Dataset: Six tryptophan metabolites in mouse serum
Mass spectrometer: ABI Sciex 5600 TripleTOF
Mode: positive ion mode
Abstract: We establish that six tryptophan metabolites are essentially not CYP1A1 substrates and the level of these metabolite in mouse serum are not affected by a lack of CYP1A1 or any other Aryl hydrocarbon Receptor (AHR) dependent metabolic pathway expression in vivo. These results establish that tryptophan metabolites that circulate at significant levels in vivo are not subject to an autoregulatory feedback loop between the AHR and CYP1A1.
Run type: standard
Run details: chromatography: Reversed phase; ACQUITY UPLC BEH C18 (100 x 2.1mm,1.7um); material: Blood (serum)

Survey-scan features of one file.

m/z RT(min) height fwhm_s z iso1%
112.0063 10.89 1.1e2 52 - -
140.9594 10.89 9.4e1 10 - -
191.1054 10.89 9.1e1 38 - -
73.9442 10.89 6.8e1 19 - -
125.0929 10.89 6.6e1 24 - -
139.9863 10.89 5.7e1 36 - -
82.9964 10.93 3.7e2 516 - -
371.3178 10.93 1.8e2 31 - -
293.1357 10.93 1.4e2 48 - -
223.1704 10.93 1.0e2 81 - -
542.3262 10.93 9.9e1 29 - -
111.0093 10.93 8.5e1 12 - -
213.1457 10.97 1.1e3 14 - -
341.1597 10.97 9.9e1 36 - -
209.1160 10.97 8.8e1 14 - -
358.1991 10.97 8.6e1 26 - -
296.8636 10.97 8.0e1 19 - -
252.1592 10.97 7.8e1 26 - -
333.2039 10.97 7.4e1 14 - -
195.1384 11.01 9.1e1 17 - -
115.9394 11.01 4.9e1 14 - -
341.1940 11.05 1.1e2 36 - -
388.2533 11.05 8.0e1 17 - -
115.0757 11.05 6.2e1 17 - -
459.2604 11.09 2.1e2 21 - -
144.9830 11.09 1.4e2 21 - -
256.0786 11.09 1.1e2 45 - -
285.1708 11.09 1.1e2 21 - -
283.1508 11.09 1.1e2 12 - -
123.9648 11.09 8.7e1 17 - -
228.1945 11.09 7.5e1 14 - -
257.0991 11.09 7.4e1 17 - -
101.0593 11.09 7.3e1 24 - -
82.0138 11.09 6.9e1 19 - -
363.0768 11.09 6.8e1 17 - -
537.1650 11.09 6.5e1 17 - -
167.1076 11.09 5.7e1 14 - -
301.1617 11.13 5.1e2 24 - -
371.2025 11.13 4.2e2 10 - -
115.9633 11.13 2.8e2 55 - -
390.2546 11.13 2.7e2 14 - -
223.9898 11.13 2.4e2 12 - -
393.2115 11.13 2.3e2 14 - -
533.3338 11.13 2.2e2 24 - -
128.9689 11.13 2.2e2 31 - -
429.2431 11.13 2.1e2 12 - -
253.9082 11.13 1.8e2 24 - -
249.1470 11.13 1.8e2 36 - -
315.1399 11.13 1.7e2 17 - -
171.0994 11.13 1.6e2 57 - -
415.1886 11.13 1.6e2 24 - -
277.1761 11.13 1.5e2 21 - -
367.2093 11.13 1.5e2 43 - -
445.2781 11.13 1.4e2 36 - -
187.9224 11.13 1.3e2 26 - -
301.0767 11.13 1.1e2 29 - -
383.2041 11.13 1.0e2 21 - -
139.1115 11.13 9.1e1 36 - -
223.1320 11.13 8.7e1 40 - -
129.0524 11.13 8.0e1 26 - -
91.5047 11.13 7.4e1 19 - -
272.1538 11.13 6.4e1 14 - -
227.1256 11.17 5.4e2 10 - -
317.1369 11.17 1.3e2 14 - -
261.1104 11.21 7.4e2 14 - -
263.1620 11.21 1.2e2 36 - -
274.1710 11.21 8.2e1 48 - -
279.1223 11.21 7.9e1 24 - -
171.0621 11.25 5.0e1 24 - -
313.1622 11.29 3.8e2 50 - -
275.1639 11.29 1.4e2 21 - -
205.0858 11.29 9.8e1 17 - -
432.2788 11.29 9.7e1 31 - -
219.8989 11.29 9.6e1 26 - -
119.0866 11.29 8.6e1 59 - -
87.9362 11.29 7.9e1 38 - -
125.0943 11.29 7.5e1 14 - -
139.9639 11.29 7.2e1 38 - -
195.1366 11.29 7.2e1 12 - -
193.0841 11.29 6.4e1 24 - -
96.9605 11.33 6.4e2 649 - -
368.2682 11.33 3.2e2 17 - -
275.1602 11.33 2.1e2 21 - -
293.1723 11.33 1.8e2 14 - -
327.0794 11.33 1.4e2 12 - -
251.1842 11.33 1.4e2 12 - -
153.0530 11.33 1.3e2 55 - -
321.2101 11.33 9.5e1 14 - -
183.0633 11.33 8.1e1 29 - -
245.0991 11.33 6.2e1 12 - -
373.2208 11.37 7.7e2 21 - -
193.1588 11.37 3.8e2 12 - -
233.1525 11.37 3.4e2 14 - -
140.9611 11.37 8.4e1 17 - -
87.9241 11.37 7.7e1 31 - -
128.9507 11.41 4.1e2 385 - -
351.2380 11.41 2.5e2 40 - -
193.1206 11.41 1.4e2 38 - -
547.3461 11.41 1.1e2 24 - -
483.3513 11.45 9.8e1 17 - -
483.2102 11.45 7.0e1 14 - -
79.0208 11.45 5.7e1 14 - -
149.0231 11.48 3.2e2 14 - -
484.3521 11.48 1.9e2 36 - -
327.1758 11.48 1.7e2 45 - -
239.1269 11.48 1.1e2 12 - -
307.1902 11.48 1.0e2 17 - -
442.3381 11.48 9.9e1 43 - -
121.9678 11.48 9.7e1 36 - -
209.1532 11.48 9.6e1 17 - -
310.2297 11.48 7.4e1 14 - -
59.0487 11.48 5.9e1 55 - -
808.5829 11.52 4.6e2 12 - -
447.2939 11.52 4.4e2 24 1 29
425.3126 11.52 4.0e2 12 - -
116.0705 11.52 3.3e2 43 - -
142.9654 11.52 3.2e2 119 - -
61.0393 11.52 2.7e2 90 - -
544.3409 11.52 2.7e2 12 - -
313.1439 11.52 2.6e2 10 - -
161.0962 11.52 2.4e2 12 - -
327.1802 11.52 2.3e2 45 - -
184.8851 11.52 1.7e2 26 - -
307.1532 11.52 1.7e2 38 - -
358.1998 11.52 1.5e2 33 - -
505.3385 11.52 1.5e2 12 - -
140.9947 11.52 1.4e2 107 - -
414.2707 11.52 1.4e2 45 - -
130.1587 11.52 1.1e2 33 - -
265.1407 11.52 8.8e1 21 - -
197.9158 11.52 8.6e1 14 - -
360.2069 11.52 7.7e1 26 - -
181.0835 11.52 6.4e1 21 - -
271.0949 11.56 8.2e2 10 - -
55.0054 11.64 1.8e2 14 - -
445.2413 11.64 1.4e2 31 - -
209.9353 11.64 1.4e2 81 - -
355.1118 11.64 1.2e2 43 - -
297.1689 11.64 1.0e2 19 - -
281.1378 11.64 8.9e1 21 - -
339.0540 11.68 1.3e3 7 - -
215.1253 11.68 7.0e2 181 - -
479.3378 11.68 4.7e2 21 - -
258.8861 11.68 3.8e2 12 - -
374.2245 11.68 3.4e2 14 - -
351.2165 11.68 3.2e2 33 - -
301.1424 11.68 2.5e2 14 - -
204.0983 11.68 1.8e2 24 - -
256.0791 11.68 1.8e2 36 - -
261.1305 11.68 1.7e2 26 - -
69.0113 11.68 1.7e2 83 - -
327.1425 11.68 1.5e2 36 - -
251.1273 11.68 1.5e2 19 - -
186.9822 11.68 1.5e2 45 - -
351.1008 11.68 1.3e2 21 - -
134.0811 11.68 1.2e2 59 - -
123.9645 11.68 1.1e2 33 - -
233.0783 11.68 1.0e2 67 - -
277.1434 11.68 7.6e1 21 - -
109.9448 11.68 6.7e1 17 - -
542.3912 11.68 6.6e1 24 - -
349.1935 11.72 5.3e2 19 - -
293.1984 11.72 3.9e2 17 - -
173.0786 11.72 3.2e2 33 - -
275.1254 11.72 2.3e2 14 - -
295.1532 11.72 2.2e2 55 - -
321.1684 11.72 2.1e2 19 - -
234.0981 11.72 2.0e2 14 - -
137.9637 11.72 1.8e2 45 - -
293.8563 11.72 1.8e2 19 - -
245.0787 11.72 1.5e2 40 - -
249.1834 11.72 1.4e2 57 - -
336.1294 11.72 1.4e2 24 - -
383.2031 11.72 1.4e2 29 - -
101.9640 11.72 1.3e2 40 - -
253.1077 11.72 1.2e2 14 - -
283.1802 11.72 1.1e2 33 - -
54.4964 11.72 7.4e1 17 - -
309.2059 11.80 1.2e2 12 - -
167.1079 11.84 1.4e2 19 - -
139.9872 11.84 1.0e2 45 - -
109.1007 11.84 9.6e1 36 - -
568.3412 11.88 5.1e2 24 - -
569.3449 11.88 5.1e2 10 - -
454.3028 11.88 4.7e2 12 - -
341.1576 11.88 3.9e2 12 - -
266.1519 11.88 3.7e2 19 - -
241.8844 11.88 3.4e2 71 - -
309.1679 11.88 3.4e2 12 - -
195.1012 11.88 3.1e2 14 - -
453.3092 11.88 2.6e2 24 - -
87.9365 11.88 2.4e2 12 - -
481.2593 11.88 2.4e2 40 - -
475.2882 11.88 2.0e2 21 - -
215.0902 11.88 1.8e2 26 - -
69.0445 11.88 1.6e2 59 - -
167.9158 11.88 1.2e2 24 - -
216.1295 11.88 1.2e2 19 - -
209.1166 11.88 1.2e2 24 - -
354.9327 11.88 1.1e2 12 - -
321.2041 11.88 1.1e2 12 - -
313.1981 11.88 9.5e1 14 - -
233.1524 11.88 8.9e1 21 - -
268.1888 11.92 3.7e2 19 - -
193.1588 11.92 3.5e2 21 - -
175.1480 11.92 1.5e2 24 - -
445.2776 11.92 1.1e2 21 - -
223.1303 11.92 1.0e2 14 - -
383.1837 11.96 5.0e2 21 - -
525.2872 11.96 1.3e2 21 - -
158.1538 12.00 1.4e3 10 - -
414.2682 12.00 1.1e2 14 - -
223.1335 12.00 1.0e2 17 - -
327.0808 12.00 1.0e2 24 - -
417.2462 12.04 2.9e2 40 - -
337.1680 12.04 2.7e2 12 - -
271.1213 12.04 2.2e2 19 - -
279.0945 12.04 1.9e2 17 - -
325.2016 12.04 1.8e2 24 - -
417.2108 12.04 1.7e2 14 - -
295.1504 12.04 1.6e2 14 - -
344.2320 12.04 1.4e2 12 - -
269.1360 12.04 1.4e2 24 - -
547.3453 12.04 1.4e2 24 - -
151.1111 12.04 1.3e2 43 - -
470.3293 12.04 1.3e2 24 - -
429.2469 12.04 1.2e2 21 - -
289.1268 12.04 1.1e2 24 - -
246.2431 12.04 1.1e2 21 - -
185.1544 12.04 1.1e2 29 - -
356.2791 12.04 8.2e1 31 - -
427.2083 12.08 6.6e2 14 - -
756.5462 12.08 5.5e2 14 - -
373.1835 12.08 4.7e2 14 - -
437.2359 12.08 4.2e2 12 - -
357.1890 12.08 3.9e2 10 - -
293.1365 12.08 2.9e2 12 - -
418.2494 12.08 2.9e2 29 - -
369.1872 12.08 2.3e2 14 - -
295.2275 12.08 2.3e2 10 - -
197.1519 12.08 2.3e2 12 - -
395.2647 12.08 2.3e2 36 - -
382.2813 12.08 2.1e2 14 - -
108.9601 12.08 2.1e2 10 - -
253.1426 12.08 2.0e2 19 - -
153.1270 12.08 1.9e2 64 - -
91.0129 12.08 1.8e2 12 - -
307.1549 12.08 1.7e2 31 - -
448.2962 12.08 1.5e2 26 - -
97.9535 12.08 9.9e1 21 - -
341.3166 12.12 6.1e2 7 - -
55.0089 12.12 3.2e2 40 - -
548.2748 12.12 2.8e2 17 - -
225.1485 12.12 2.5e2 19 - -
471.2375 12.20 3.7e2 14 - -
533.3300 12.20 1.2e2 19 - -
413.2657 12.24 4.3e2 48 - -
281.1733 12.24 2.9e2 43 - -
311.2226 12.24 2.6e2 29 - -
425.1688 12.24 2.4e2 40 - -
99.9685 12.24 2.4e2 59 - -
341.1957 12.24 2.1e2 12 - -
406.2476 12.24 1.9e2 21 - -
347.1859 12.24 1.7e2 24 - -
135.9256 12.24 1.7e2 76 - -
370.3558 12.24 1.6e2 29 - -
390.2565 12.24 1.6e2 14 - -
371.3165 12.24 1.1e2 12 - -
545.3444 12.28 6.2e2 10 - -
501.2828 12.28 5.0e2 14 - -
309.2054 12.28 4.6e2 12 - -
393.2150 12.28 4.3e2 33 - -
320.1649 12.28 3.0e2 17 - -
459.2576 12.28 3.0e2 14 - -
367.1769 12.28 2.7e2 12 - -
239.0892 12.28 2.5e2 33 - -
525.3636 12.28 2.2e2 19 - -
381.1891 12.28 2.1e2 17 - -
313.1430 12.28 2.1e2 36 - -
367.2121 12.28 1.6e2 26 - -
243.8846 12.28 1.5e2 62 - -
422.2566 12.28 1.5e2 17 - -
235.1686 12.28 1.5e2 24 - -
387.2001 12.28 1.4e2 36 - -
237.1470 12.28 1.3e2 69 - -
308.2075 12.32 2.9e2 21 - -
288.2532 12.32 2.8e2 17 - -
465.2119 12.32 1.6e2 26 - -
332.2081 12.40 1.5e3 14 - -
287.1490 12.40 8.7e2 10 - -
55.0065 12.40 2.6e2 26 - -
100.9562 12.40 2.0e2 145 - -
431.2623 12.44 7.6e2 17 - -
113.0593 12.44 6.4e2 12 - -
149.0231 12.47 1.2e3 10 - -
325.2000 12.47 5.3e2 12 - -
321.2044 12.47 4.9e2 21 - -
299.1462 12.47 4.4e2 17 - -
424.2709 12.47 4.3e2 17 - -
313.1605 12.47 3.9e2 17 - -
432.2802 12.47 3.9e2 29 - -
197.0784 12.47 3.8e2 97 - -
426.3112 12.47 3.6e2 19 - -
483.3537 12.47 3.2e2 21 - -
357.1870 12.47 3.0e2 14 - -
489.3057 12.47 2.5e2 21 - -
209.1533 12.47 2.2e2 29 - -
311.1837 12.47 1.9e2 57 - -
223.0640 12.51 1.0e3 10 - -
481.2794 12.51 7.0e2 21 - -
415.2514 12.51 4.8e2 31 - -
367.2678 12.51 3.3e2 24 - -
476.3079 12.51 3.0e2 17 - -
249.1476 12.51 2.7e2 29 - -
305.1573 12.51 2.6e2 21 - -
249.1847 12.51 1.9e2 29 - -
524.3064 12.55 8.7e2 29 - -
529.2640 12.55 5.6e2 19 - -
383.1833 12.55 4.9e2 31 - -
295.1891 12.55 3.3e2 24 - -
505.3390 12.55 3.1e2 21 - -
145.9542 12.55 2.4e2 50 - -
485.2359 12.59 8.5e2 33 - -
778.5470 12.59 7.9e2 24 - -
309.2297 12.59 2.4e2 12 - -
239.1636 12.63 5.1e2 12 - -
353.2308 12.63 4.9e2 45 - -
293.2079 12.63 3.9e2 45 - -
277.1791 12.67 4.7e2 10 - -
221.1531 12.67 3.8e2 19 - -
323.1841 12.71 5.6e2 26 - -
351.2144 12.75 8.2e2 50 - -
528.3036 12.75 7.7e2 29 - -
799.5347 12.75 6.9e2 17 - -
706.4678 12.75 5.5e2 29 - -
406.2471 12.75 5.5e2 21 - -
817.5484 12.75 4.7e2 12 - -
862.5109 12.79 1.1e3 21 - -
829.5543 12.79 1.1e3 17 - -
899.5000 12.79 8.8e2 17 1 47
841.5145 12.79 6.5e2 17 - -
369.2262 12.79 6.5e2 26 - -
801.5456 12.79 6.2e2 14 - -
874.5592 12.79 5.0e2 29 - -
889.5325 12.79 4.9e2 10 - -
367.2082 12.79 4.2e2 26 - -
253.1797 12.79 3.3e2 26 - -
291.1585 12.79 3.3e2 24 - -
803.0455 12.83 8.5e2 29 - -
413.2647 12.83 6.6e2 10 - -
335.2199 12.83 5.2e2 43 - -
211.1698 12.83 5.0e2 21 - -
501.2840 12.87 1.1e3 10 - -
409.2521 12.87 8.8e2 21 - -
403.7821 12.87 8.4e2 19 - -
904.4988 12.87 8.1e2 10 - -
725.5346 12.87 8.0e2 12 - -
844.5273 12.87 6.1e2 21 - -
728.4479 12.87 4.4e2 24 - -
319.1906 12.87 4.3e2 26 - -
150.1280 12.87 3.8e2 36 - -
241.1052 12.87 3.6e2 55 - -
419.2502 12.91 9.9e2 21 - -
867.5068 12.91 8.6e2 19 - -
337.2348 12.91 8.4e2 24 - -
543.3251 12.91 5.2e2 26 - -
370.3562 12.91 4.6e2 31 - -
479.2979 12.91 4.3e2 21 - -
182.9616 12.91 3.7e2 78 - -
100.9564 12.91 3.4e2 24 - -
863.5065 12.95 8.8e2 19 - -
349.1975 12.95 8.7e2 45 - -
387.2346 12.95 8.2e2 12 - -
811.5317 12.95 8.2e2 12 - -
806.0607 12.95 6.6e2 19 - -
418.7482 12.95 6.3e2 33 - -
852.4636 12.95 5.4e2 26 - -
840.5108 12.99 1.4e3 33 - -
783.0675 12.99 1.4e3 19 - -
706.4595 12.99 8.9e2 19 - -
295.2252 12.99 6.2e2 12 - -
393.2308 12.99 6.2e2 38 - -
422.7605 12.99 4.7e2 24 - -
768.5543 13.03 1.5e3 38 - -
872.5339 13.03 1.4e3 26 1 57
875.5029 13.03 1.1e3 29 - -
843.5215 13.03 8.8e2 24 - -
566.3190 13.03 6.5e2 38 - -
829.5616 13.07 1.4e3 14 - -
420.2501 13.11 1.1e3 29 - -
590.3175 13.11 9.6e2 24 - -
704.4072 13.11 8.0e2 12 - -
731.6109 13.15 1.4e3 14 - -
772.5470 13.15 1.3e3 17 - -
717.5281 13.15 1.2e3 14 - -
802.5370 13.15 1.2e3 21 - -
476.3126 13.15 8.0e2 29 - -
820.5287 13.19 1.5e3 29 - -
793.0547 13.19 1.4e3 38 - -
502.3295 13.19 1.2e3 24 - -
